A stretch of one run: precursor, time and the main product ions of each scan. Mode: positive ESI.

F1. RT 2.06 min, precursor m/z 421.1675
(120.081 70) (126.056 101) (130.068 119) (136.077 66) (144.079 87) (147.116 70) (157.104 66) (159.089 93) (162.054 87) (164.071 78) (182.090 63) (193.074 64) (206.130 68) (214.088 66) (230.078 80) (233.097 64) (236.092 66) (238.047 68) (246.135 82) (254.143 75) (260.143 70) (273.128 71) (287.103 64) (347.134 104) (355.213 64) (361.145 128) (403.159 184) (421.168 1000)

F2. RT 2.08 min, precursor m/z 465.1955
(102.054 168) (110.070 160) (119.047 171) (120.080 244) (140.068 160) (141.061 124) (152.066 127) (162.054 178) (166.087 138) (167.116 143) (187.107 190) (203.099 371) (208.099 120) (219.113 166) (227.114 170) (237.125 141) (243.128 168) (243.725 120) (256.118 183) (281.138 154) (283.060 128) (292.159 121) (331.126 160) (331.154 134) (339.135 128) (347.095 144) (391.153 302) (465.192 1000)

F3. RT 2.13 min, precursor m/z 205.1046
(72.003 62) (105.074 61) (108.048 64) (115.052 71) (116.048 212) (116.064 86) (119.028 66) (120.053 59) (123.085 69) (127.005 57) (127.041 58) (134.059 112) (135.011 65) (136.073 57) (144.044 337) (144.142 102) (147.042 58) (148.040 56) (148.074 58) (148.089 66) (149.076 79) (157.866 59) (158.067 62) (159.092 64) (162.053 1000) (172.008 67) (177.105 63) (190.025 66)

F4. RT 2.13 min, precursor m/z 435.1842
(139.137 192) (140.067 248) (144.081 385) (154.080 222) (159.100 189) (162.053 208) (173.090 369) (174.092 177) (178.045 277) (178.125 246) (180.103 184) (192.083 288) (196.068 225) (196.105 222) (211.051 255) (213.084 232) (226.130 177) (228.103 250) (238.067 255) (245.083 241) (256.099 182) (257.087 265) (306.101 210) (329.203 184) (400.106 210) (429.222 206) (433.202 180) (435.182 1000)

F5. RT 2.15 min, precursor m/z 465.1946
(120.082 170) (122.063 314) (129.102 156) (136.079 237) (159.084 174) (168.067 191) (203.098 212) (218.041 139) (224.099 147) (224.183 142) (226.123 137) (231.098 219) (235.112 239) (237.121 135) (239.135 139) (240.094 214) (265.164 133) (266.055 133) (276.082 182) (289.120 156) (299.165 172) (303.157 135) (331.142 135) (376.223 158) (391.161 481) (392.166 144) (463.212 184) (465.191 1000)

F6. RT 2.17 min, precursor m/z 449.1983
(120.078 71) (149.066 64) (150.056 54) (162.118 50) (163.044 50) (168.062 95) (187.107 84) (197.125 56) (199.098 63) (201.128 57) (204.103 55) (211.103 71) (213.070 69) (215.139 93) (239.113 55) (245.101 100) (275.097 87) (275.202 52) (277.191 75) (283.122 51) (296.120 57) (314.129 62) (337.116 61) (338.111 50) (409.203 59) (432.099 53) (447.185 50) (449.199 1000)

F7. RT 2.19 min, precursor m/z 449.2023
(129.099 71) (146.060 53) (156.098 69) (162.062 51) (173.131 86) (178.099 62) (180.069 69) (191.090 57) (202.986 66) (213.075 182) (217.040 59) (217.101 63) (222.113 59) (223.064 59) (229.112 62) (243.128 79) (245.188 64) (258.110 59) (262.102 55) (278.147 66) (289.086 72) (290.159 68) (403.182 53) (406.161 66) (430.177 68) (447.173 59) (447.230 60) (449.199 1000)

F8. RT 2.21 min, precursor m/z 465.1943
(104.050 149) (110.070 129) (120.081 274) (129.104 137) (158.096 117) (159.125 137) (164.103 121) (166.084 147) (168.064 135) (173.087 125) (187.100 141) (189.079 140) (201.128 138) (203.101 316) (217.087 172) (231.109 193) (235.103 146) (237.124 163) (242.102 133) (250.146 141) (253.086 126) (257.096 150) (278.111 135) (307.130 125) (350.139 133) (391.160 155) (462.179 126) (465.194 1000)

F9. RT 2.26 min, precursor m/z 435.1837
(103.056 240) (120.081 344) (136.076 388) (149.064 229) (157.059 221) (161.075 253) (162.054 386) (166.082 217) (170.047 242) (177.109 219) (195.069 261) (196.056 246) (203.103 193) (212.142 221) (223.075 242) (229.095 204) (230.046 270) (245.125 180) (254.116 193) (256.022 198) (273.149 204) (280.092 263) (298.122 212) (299.142 210) (316.155 200) (387.167 187) (417.217 200) (435.182 1000)

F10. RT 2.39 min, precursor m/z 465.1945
(102.057 113) (110.072 238) (129.100 101) (136.075 110) (146.123 104) (147.075 157) (152.075 134) (166.088 127) (178.088 158) (187.110 172) (193.095 122) (201.086 103) (211.081 106) (227.117 106) (229.115 195) (237.068 121) (248.118 114) (251.143 119) (267.146 104) (289.076 118) (308.074 110) (331.144 142) (391.160 227) (421.236 114) (447.185 172) (448.188 170) (463.194 153) (465.195 1000)

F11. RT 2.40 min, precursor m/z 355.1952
(116.071 95) (120.080 109) (129.063 89) (129.098 75) (136.075 104) (149.100 98) (164.121 112) (168.081 77) (178.095 96) (184.088 79) (186.092 98) (190.086 79) (192.112 79) (195.111 80) (209.124 82) (210.110 101) (219.125 89) (220.089 75) (236.136 95) (239.111 79) (254.130 96) (255.141 96) (292.139 84) (295.164 87) (308.153 98) (337.182 105) (353.155 132) (355.196 1000)

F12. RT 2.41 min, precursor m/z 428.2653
(95.062 106) (110.072 88) (122.072 1000) (123.072 102) (126.093 88) (127.044 93) (136.073 120) (168.105 112) (175.113 86) (177.096 82) (180.077 77) (182.122 182) (187.108 76) (213.157 81) (217.114 80) (225.086 85) (227.097 89) (228.131 85) (234.164 83) (236.133 89) (252.119 85) (257.124 87) (286.145 124) (312.114 100) (328.146 79) (411.242 259) (426.197 134) (428.262 246)

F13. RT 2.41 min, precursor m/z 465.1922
(110.071 169) (120.083 221) (128.072 105) (136.074 286) (137.082 125) (152.077 97) (159.076 108) (173.090 146) (180.065 91) (202.047 101) (218.086 91) (221.128 107) (230.118 90) (231.102 90) (251.137 98) (267.131 112) (272.153 122) (286.063 99) (302.117 111) (331.139 91) (344.188 96) (373.159 121) (391.160 110) (427.148 96) (447.176 93) (449.177 100) (463.227 90) (465.192 1000)

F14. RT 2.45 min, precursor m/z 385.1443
(120.077 141) (127.091 119) (129.099 352) (136.075 369) (139.093 132) (140.063 163) (145.063 123) (147.081 126) (148.114 127) (156.058 130) (176.087 132) (181.084 429) (194.038 313) (195.104 137) (205.089 129) (206.085 159) (221.105 148) (223.043 123) (225.060 175) (227.068 168) (237.055 1000) (297.154 141) (305.116 161) (310.117 133) (326.104 332) (341.153 167) (383.152 121) (385.146 153)

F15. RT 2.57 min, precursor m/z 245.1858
(103.056 135) (104.056 67) (105.071 901) (106.073 106) (115.053 77) (125.091 50) (130.064 72) (130.085 68) (140.044 51) (142.061 51) (144.049 63) (144.088 50) (146.064 61) (162.093 67) (169.077 101) (170.059 461) (172.106 48) (173.110 48) (180.060 101) (185.110 54) (186.092 54) (187.101 83) (197.071 1000) (198.072 116) (215.082 590) (216.079 178) (225.066 61) (243.081 68)

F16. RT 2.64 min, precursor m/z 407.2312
(110.073 249) (119.050 242) (120.081 1000) (129.103 290) (130.051 942) (130.070 283) (136.076 672) (147.074 659) (147.113 272) (156.078 318) (165.061 251) (182.080 386) (189.091 242) (197.129 307) (205.096 251) (216.096 266) (227.080 264) (233.163 466) (240.137 249) (249.104 307) (254.118 262) (259.086 245) (262.066 253) (265.085 262) (323.198 386) (329.134 268) (371.212 242) (405.160 313)

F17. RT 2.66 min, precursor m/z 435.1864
(102.058 150) (110.071 339) (119.055 130) (120.081 377) (129.101 309) (136.078 262) (147.044 154) (147.076 148) (152.071 184) (156.069 161) (159.089 129) (170.060 201) (184.087 141) (184.107 183) (195.075 177) (205.101 144) (207.116 158) (209.104 153) (223.076 183) (231.123 155) (256.133 131) (275.124 129) (309.116 165) (320.141 189) (339.204 137) (417.169 138) (433.210 165) (435.184 1000)

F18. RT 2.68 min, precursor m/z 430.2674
(122.070 90) (129.065 62) (129.102 86) (130.051 73) (143.118 1000) (144.121 87) (147.076 101) (155.072 97) (157.096 100) (167.079 59) (169.094 62) (171.112 671) (172.079 59) (185.166 78) (190.086 82) (197.129 72) (201.122 83) (202.093 63) (213.163 68) (215.140 97) (228.135 396) (234.080 67) (235.112 63) (244.096 75) (258.073 58) (260.158 75) (270.139 87) (293.156 96)

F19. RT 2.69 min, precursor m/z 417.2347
(129.069 242) (132.081 400) (136.076 833) (141.065 353) (143.117 1000) (156.103 452) (159.088 415) (166.082 250) (170.061 285) (171.114 791) (183.117 267) (184.111 382) (186.127 392) (187.111 322) (189.075 261) (189.098 240) (197.131 435) (201.098 304) (201.124 799) (207.114 331) (215.100 339) (215.142 306) (221.124 370) (223.104 273) (244.128 396) (264.084 285) (402.158 292) (415.155 269)

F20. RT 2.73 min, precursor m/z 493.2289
(120.043 125) (120.077 156) (129.102 133) (130.087 73) (136.077 175) (138.093 71) (140.085 66) (150.062 74) (151.020 69) (182.078 110) (184.102 108) (187.107 132) (199.097 75) (215.084 66) (217.121 143) (222.079 76) (231.101 88) (235.112 70) (239.140 85) (245.111 88) (257.103 113) (279.135 102) (289.135 65) (297.185 70) (407.148 70) (431.126 68) (478.166 72) (493.229 1000)

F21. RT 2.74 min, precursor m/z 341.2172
(110.071 500) (110.092 347) (120.080 745) (121.085 359) (126.093 343) (130.083 389) (134.098 350) (136.074 479) (149.070 365) (159.095 454) (161.072 337) (162.089 353) (164.069 761) (175.065 377) (176.057 340) (179.081 362) (185.101 534) (187.088 626) (196.130 454) (205.098 828) (212.096 350) (223.109 488) (223.137 350) (241.121 963) (255.063 433) (314.053 350) (323.165 1000) (324.140 389)

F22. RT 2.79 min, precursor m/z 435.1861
(110.073 59) (129.104 123) (132.084 48) (136.074 65) (139.086 42) (150.060 51) (158.082 65) (159.094 140) (173.089 46) (182.080 55) (187.146 45) (194.115 49) (195.074 59) (207.080 56) (223.076 51) (262.114 57) (275.097 41) (275.120 53) (277.117 51) (287.111 192) (300.086 42) (319.133 59) (323.127 42) (341.143 45) (361.146 364) (362.152 67) (433.206 44) (435.187 1000)

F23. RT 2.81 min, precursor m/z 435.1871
(111.094 32) (120.080 94) (126.054 56) (129.104 66) (130.068 31) (159.097 32) (173.127 40) (180.099 33) (183.078 37) (186.127 50) (192.073 34) (205.101 41) (216.106 38) (223.075 57) (229.134 36) (231.087 36) (256.090 31) (259.159 35) (271.106 36) (287.111 75) (292.076 52) (304.135 32) (322.189 67) (344.203 35) (361.149 296) (362.149 62) (433.211 32) (435.186 1000)

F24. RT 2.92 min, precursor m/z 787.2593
(129.101 29) (136.074 28) (155.073 38) (159.068 29) (182.081 25) (195.112 32) (214.156 27) (229.089 26) (231.099 27) (243.136 40) (255.102 32) (308.163 26) (396.255 29) (419.177 27) (445.220 52) (446.211 25) (479.210 32) (577.266 204) (578.267 59) (597.238 70) (639.222 165) (640.225 74) (641.237 25) (657.233 1000) (658.235 347) (659.239 107) (785.404 31) (787.260 562)

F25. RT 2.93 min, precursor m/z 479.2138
(120.080 189) (129.105 155) (130.083 64) (136.077 63) (152.071 70) (169.095 86) (173.133 108) (177.058 65) (197.130 82) (207.077 62) (217.086 62) (219.073 69) (235.112 83) (237.126 62) (245.084 84) (257.098 82) (270.125 73) (291.084 66) (295.163 66) (298.094 71) (304.128 61) (314.150 62) (345.152 112) (405.171 117) (406.179 66) (416.211 64) (477.209 67) (479.213 1000)

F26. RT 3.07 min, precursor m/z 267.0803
(117.072 172) (119.045 244) (120.082 325) (134.061 1000) (135.064 409) (135.091 266) (138.082 197) (146.062 239) (149.067 239) (151.069 150) (152.148 150) (161.104 221) (163.086 235) (164.071 246) (165.053 154) (168.060 181) (170.078 184) (175.080 161) (175.124 183) (190.100 174) (192.112 204) (200.034 175) (205.096 260) (219.114 325) (221.128 184) (223.113 248) (230.021 195) (267.084 161)

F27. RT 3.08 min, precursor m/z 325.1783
(101.063 15) (110.071 23) (112.075 36) (113.080 18) (120.082 24) (121.083 17) (124.066 25) (125.072 72) (126.055 118) (129.103 15) (130.067 17) (130.086 26) (136.076 19) (146.063 25) (163.087 112) (165.101 16) (178.079 17) (181.097 88) (182.102 24) (189.101 24) (207.113 239) (208.117 58) (225.124 340) (225.161 21) (226.125 71) (307.165 97) (308.169 34) (325.178 1000)

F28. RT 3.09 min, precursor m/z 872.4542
(127.089 265) (150.059 251) (172.114 258) (229.129 382) (265.119 223) (311.177 322) (318.106 228) (328.217 230) (344.152 239) (368.190 313) (379.220 265) (384.117 270) (395.241 329) (411.231 225) (484.291 223) (493.276 375) (496.251 235) (497.256 225) (511.283 329) (569.296 256) (610.301 220) (615.313 642) (616.311 216) (672.327 815) (673.342 220) (696.362 244) (869.418 218) (872.448 1000)

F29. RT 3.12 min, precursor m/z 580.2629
(120.082 1000) (121.085 321) (129.104 119) (130.048 98) (136.075 144) (141.065 97) (148.061 254) (159.073 265) (187.071 483) (188.072 122) (201.123 121) (219.149 302) (220.151 85) (223.107 84) (235.108 100) (244.129 87) (247.135 233) (259.088 98) (263.106 87) (267.095 85) (288.126 209) (306.143 89) (316.163 138) (334.141 531) (335.139 187) (387.204 102) (433.207 118) (580.259 85)

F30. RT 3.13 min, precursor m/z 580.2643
(120.081 1000) (121.084 164) (129.101 52) (136.078 166) (141.066 79) (148.061 75) (159.075 112) (187.072 317) (201.124 54) (215.144 51) (219.149 278) (220.156 69) (231.102 70) (235.112 111) (245.102 58) (247.133 309) (249.129 66) (263.099 55) (288.132 90) (289.115 52) (306.151 87) (334.140 465) (335.145 100) (341.116 52) (344.168 55) (378.152 59) (387.205 82) (405.214 115)

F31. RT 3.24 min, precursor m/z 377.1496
(120.080 76) (129.104 27) (130.065 46) (132.080 26) (144.082 29) (148.077 24) (159.092 41) (170.064 29) (170.119 26) (172.088 214) (173.089 35) (187.114 25) (198.066 92) (200.083 87) (209.112 25) (216.079 115) (218.100 24) (233.166 60) (243.089 1000) (244.091 128) (245.104 24) (249.130 26) (277.116 34) (359.140 59) (375.130 28) (375.170 29) (375.197 44) (377.149 318)

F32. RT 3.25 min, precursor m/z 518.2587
(102.059 91) (110.071 67) (120.080 81) (129.104 113) (136.076 171) (141.104 64) (143.117 87) (167.075 63) (168.105 94) (173.134 114) (181.098 123) (187.109 1000) (187.146 93) (195.114 63) (209.092 111) (212.144 75) (214.124 56) (229.119 58) (231.095 63) (240.134 59) (241.082 97) (258.148 68) (265.121 57) (275.104 57) (279.152 66) (298.146 70) (351.162 62) (518.256 65)

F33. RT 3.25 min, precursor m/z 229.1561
(117.062 28) (127.053 77) (128.049 40) (134.061 32) (145.068 45) (153.058 59) (154.066 720) (155.067 171) (156.069 32) (177.046 22) (179.061 39) (180.068 53) (181.077 1000) (182.080 391) (183.082 30) (199.088 717) (200.091 193) (201.094 48) (209.074 33) (227.082 42)

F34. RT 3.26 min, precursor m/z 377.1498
(120.082 24) (172.088 163) (173.091 34) (190.096 20) (198.068 91) (200.082 81) (216.078 82) (218.090 21) (243.090 1000) (244.091 132) (359.139 52) (377.150 349)

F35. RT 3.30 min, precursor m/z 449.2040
(102.057 134) (120.082 1000) (121.082 113) (124.037 96) (129.103 152) (136.078 121) (141.104 105) (143.120 121) (144.082 105) (166.087 115) (172.074 97) (182.081 111) (187.070 110) (187.105 124) (213.077 104) (215.137 187) (216.130 94) (228.135 116) (235.108 251) (257.097 108) (261.097 102) (265.155 160) (285.136 107) (303.104 96) (319.143 94) (430.188 98) (447.215 148) (449.205 868)

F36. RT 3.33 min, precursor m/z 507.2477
(110.070 71) (120.082 93) (129.105 174) (136.078 198) (152.073 73) (173.130 95) (180.061 62) (187.146 84) (201.127 62) (205.103 89) (212.101 64) (215.143 112) (218.093 77) (223.107 76) (226.172 62) (235.114 83) (245.099 67) (263.139 89) (271.116 145) (279.143 62) (280.137 70) (294.190 72) (332.102 69) (355.164 71) (410.191 61) (475.206 63) (490.181 71) (507.246 1000)

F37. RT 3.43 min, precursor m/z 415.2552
(110.071 341) (120.081 402) (123.033 248) (129.103 535) (133.084 260) (136.048 330) (136.075 268) (149.068 260) (159.098 429) (159.114 388) (180.104 285) (185.167 512) (187.110 255) (190.088 375) (201.124 289) (210.091 269) (217.111 681) (227.103 280) (229.159 460) (261.126 438) (268.116 280) (272.129 257) (290.140 1000) (338.090 241) (360.178 264) (368.157 436) (413.172 307) (413.212 366)

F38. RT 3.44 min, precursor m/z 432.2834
(101.073 403) (116.070 343) (120.083 412) (129.102 695) (133.086 1000) (136.077 542) (141.064 343) (143.119 518) (146.059 336) (150.059 547) (151.043 400) (157.135 532) (159.076 350) (159.094 465) (165.117 561) (171.115 329) (173.130 506) (177.113 899) (180.107 341) (187.071 518) (187.146 964) (215.143 482) (221.137 326) (227.101 458) (235.109 446) (245.193 326) (247.112 904) (430.207 379)

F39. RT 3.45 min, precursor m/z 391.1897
(116.070 28) (120.082 61) (129.103 62) (136.077 79) (141.103 30) (145.077 27) (159.093 34) (160.092 25) (163.038 26) (173.071 58) (174.072 24) (187.085 33) (226.099 23) (227.122 48) (228.094 29) (229.149 23) (244.132 23) (245.131 83) (246.128 43) (247.153 25) (255.118 25) (268.124 27) (273.126 631) (274.130 106) (275.133 50) (291.137 151) (293.148 25) (391.190 1000)

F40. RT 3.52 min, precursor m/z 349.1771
(110.073 52) (122.095 48) (130.086 55) (149.072 230) (150.073 55) (152.072 85) (160.095 50) (166.098 56) (175.120 54) (178.054 62) (178.098 71) (180.101 61) (184.109 49) (185.088 49) (187.099 48) (192.105 59) (203.121 53) (220.090 48) (231.115 62) (241.132 50) (245.097 57) (249.125 659) (250.126 101) (276.121 52) (290.136 81) (303.168 57) (330.228 53) (349.179 1000)

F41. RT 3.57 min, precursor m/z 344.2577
(103.057 90) (120.085 184) (129.106 127) (132.102 192) (134.101 107) (136.078 79) (146.059 124) (164.072 76) (185.167 1000) (186.169 117) (187.145 216) (195.087 129) (202.078 88) (205.062 80) (213.163 197) (229.130 84) (233.059 117) (233.150 141) (237.094 164) (239.074 113) (242.098 78) (245.186 152) (250.067 81) (263.069 95) (265.088 340) (266.093 81) (267.066 123) (297.117 121)

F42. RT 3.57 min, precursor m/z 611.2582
(99.045 87) (111.045 141) (113.057 94) (120.081 147) (136.074 169) (141.061 94) (143.119 110) (155.070 102) (187.108 92) (187.142 87) (191.102 115) (200.045 88) (201.115 88) (213.077 91) (213.123 113) (213.161 118) (268.121 104) (287.113 95) (297.159 99) (310.123 89) (316.171 101) (345.123 87) (364.193 95) (418.166 101) (591.246 112) (593.250 140) (609.259 110) (611.256 1000)

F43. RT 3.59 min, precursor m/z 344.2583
(86.097 95) (110.076 95) (120.082 140) (130.066 134) (132.105 152) (133.104 115) (138.053 121) (142.124 148) (159.088 102) (172.133 131) (173.021 93) (176.081 101) (185.086 88) (185.166 1000) (186.169 100) (187.146 228) (215.140 90) (226.080 92) (233.151 115) (239.078 151) (241.095 198) (245.184 197) (265.087 129) (282.081 109) (297.113 106) (298.114 93) (301.125 104) (342.207 155)

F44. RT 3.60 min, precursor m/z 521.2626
(110.074 24) (116.071 21) (120.081 48) (133.062 21) (136.075 17) (141.069 21) (155.078 18) (166.094 19) (168.083 17) (180.104 18) (182.089 21) (197.134 21) (201.127 19) (207.100 17) (215.139 19) (219.063 16) (229.157 31) (243.134 18) (247.108 17) (265.104 22) (277.072 19) (277.121 33) (288.117 17) (336.103 17) (404.179 19) (461.317 17) (473.239 18) (521.262 1000)

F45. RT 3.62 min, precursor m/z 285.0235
(92.051 140) (108.046 1000) (109.048 35) (120.083 25) (130.018 146) (132.017 46) (156.013 840) (157.014 68) (158.006 29) (160.077 35) (182.019 32) (184.080 30) (239.174 23)

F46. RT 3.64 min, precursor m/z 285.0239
(92.051 151) (108.046 1000) (109.049 76) (130.018 165) (132.014 42) (156.013 933) (157.015 100) (158.010 33)

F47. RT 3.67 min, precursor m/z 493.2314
(120.083 376) (130.053 108) (132.101 109) (136.077 283) (156.078 144) (159.114 155) (169.134 130) (182.085 127) (187.108 188) (188.071 268) (201.127 121) (205.097 230) (210.114 124) (214.089 117) (215.143 162) (233.095 117) (237.129 178) (247.156 139) (256.099 153) (306.145 184) (315.136 114) (318.107 124) (398.163 115) (437.241 118) (490.215 151) (490.268 122) (491.219 172) (493.232 1000)

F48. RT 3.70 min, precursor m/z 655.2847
(108.045 174) (120.083 163) (130.067 120) (136.076 111) (140.074 120) (155.070 164) (156.011 152) (164.073 109) (182.084 134) (187.147 117) (201.127 133) (228.141 104) (229.095 181) (230.101 104) (261.129 110) (263.140 128) (285.023 209) (287.022 125) (287.138 107) (298.103 112) (369.162 129) (376.170 179) (461.208 104) (595.278 137) (637.273 127) (653.222 109) (653.297 118) (655.281 1000)

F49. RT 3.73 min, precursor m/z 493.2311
(110.067 70) (120.083 171) (129.104 94) (132.079 71) (136.076 79) (156.012 84) (164.110 75) (173.092 73) (173.126 74) (190.086 79) (201.124 82) (205.103 90) (215.139 76) (221.129 98) (229.158 70) (233.170 126) (249.158 68) (301.105 89) (302.119 67) (322.238 67) (345.150 86) (408.144 180) (419.196 109) (433.224 74) (475.225 76) (491.214 84) (491.252 80) (493.230 1000)

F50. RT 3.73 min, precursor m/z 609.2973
(120.083 301) (136.076 340) (140.072 366) (142.089 253) (148.076 410) (150.058 165) (164.073 770) (165.082 240) (173.128 212) (182.084 1000) (185.129 206) (188.076 196) (203.104 168) (213.158 198) (229.156 180) (240.138 170) (249.125 177) (256.074 172) (262.107 206) (287.141 322) (297.070 170) (404.174 206) (415.222 164) (536.152 168) (594.267 167) (606.351 172) (607.260 206) (609.295 224)

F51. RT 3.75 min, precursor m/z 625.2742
(124.080 46) (136.076 42) (157.137 53) (164.071 57) (180.102 42) (182.081 101) (185.131 59) (187.110 45) (193.095 53) (199.184 41) (201.126 50) (213.159 52) (215.135 53) (228.179 48) (257.125 47) (275.096 44) (341.205 57) (417.175 219) (418.185 50) (477.990 64) (478.238 41) (540.018 84) (551.248 63) (607.273 51) (622.037 459) (623.042 120) (623.273 58) (625.275 1000)

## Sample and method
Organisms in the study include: Homo sapiens, Rattus norvegicus
Acquired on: maXis
Preparation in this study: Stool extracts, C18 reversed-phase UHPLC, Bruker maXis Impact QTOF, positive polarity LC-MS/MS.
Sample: method: C18 RP-UHPLC, positive mode, Bruker maXis Impact; material: stool
Study: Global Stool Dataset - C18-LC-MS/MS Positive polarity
